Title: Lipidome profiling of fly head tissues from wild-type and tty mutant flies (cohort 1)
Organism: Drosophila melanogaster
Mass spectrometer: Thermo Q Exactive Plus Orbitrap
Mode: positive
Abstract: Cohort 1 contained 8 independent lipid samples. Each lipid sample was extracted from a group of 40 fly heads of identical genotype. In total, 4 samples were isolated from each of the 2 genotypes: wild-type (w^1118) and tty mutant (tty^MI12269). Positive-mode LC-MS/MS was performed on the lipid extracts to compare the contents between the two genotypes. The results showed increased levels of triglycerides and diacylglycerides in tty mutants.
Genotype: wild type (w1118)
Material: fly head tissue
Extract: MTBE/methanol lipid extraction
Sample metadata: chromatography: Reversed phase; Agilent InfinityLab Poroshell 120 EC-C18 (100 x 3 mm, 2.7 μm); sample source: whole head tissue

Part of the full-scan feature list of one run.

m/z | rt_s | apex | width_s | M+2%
1040.959 | 1098 | 6.9e4 | 12 | 38
750.713 | 1099 | 1.9e5 | 12 | -
733.686 | 1100 | 7.8e4 | 13 | 21
755.668 | 1100 | 8.1e4 | 12 | -
950.912 | 1101 | 5.0e4 | 17 | -
977.931 | 1103 | 5.8e4 | 17 | -
762.713 | 1104 | 1.1e5 | 11 | -
309.204 | 1104 | 7.0e4 | 283 | -
772.791 | 1104 | 5.0e4 | 11 | -
976.928 | 1105 | 9.0e4 | 16 | -
736.828 | 1106 | 8.0e4 | 10 | -
920.901 | 1110 | 2.6e5 | 10 | 24
925.857 | 1111 | 6.4e4 | 10 | 22
946.917 | 1112 | 1.1e5 | 11 | 25
764.729 | 1115 | 1.0e5 | 13 | -
990.944 | 1125 | 1.5e5 | 13 | -
1017.963 | 1126 | 8.6e4 | 18 | -
1042.975 | 1126 | 5.7e4 | 17 | 30
1016.959 | 1128 | 1.2e5 | 15 | -
416.374 | 1130 | 8.8e4 | 278 | -
321.240 | 1131 | 6.4e4 | 280 | -
503.556 | 1136 | 6.9e4 | 12 | -
774.807 | 1137 | 1.7e5 | 13 | -
834.901 | 1138 | 5.1e4 | 12 | -
775.810 | 1139 | 9.7e4 | 14 | -
388.212 | 1143 | 1.0e5 | 296 | -
800.823 | 1144 | 7.1e4 | 16 | -
360.324 | 1153 | 1.2e5 | 271 | -
1018.975 | 1158 | 7.3e4 | 18 | -
1044.991 | 1164 | 6.8e4 | 17 | 30
369.352 | 1166 | 3.0e5 | 2 | -
377.321 | 1166 | 1.2e5 | 3 | -
675.679 | 1166 | 9.0e4 | 3 | -
382.355 | 1166 | 6.6e4 | 2 | -
383.367 | 1166 | 6.5e4 | 2 | -
368.340 | 1166 | 5.0e4 | 2 | -
776.823 | 1171 | 7.2e4 | 11 | -
531.587 | 1173 | 8.8e4 | 11 | -
807.794 | 1173 | 7.5e4 | 12 | -
802.838 | 1174 | 3.0e5 | 12 | 20
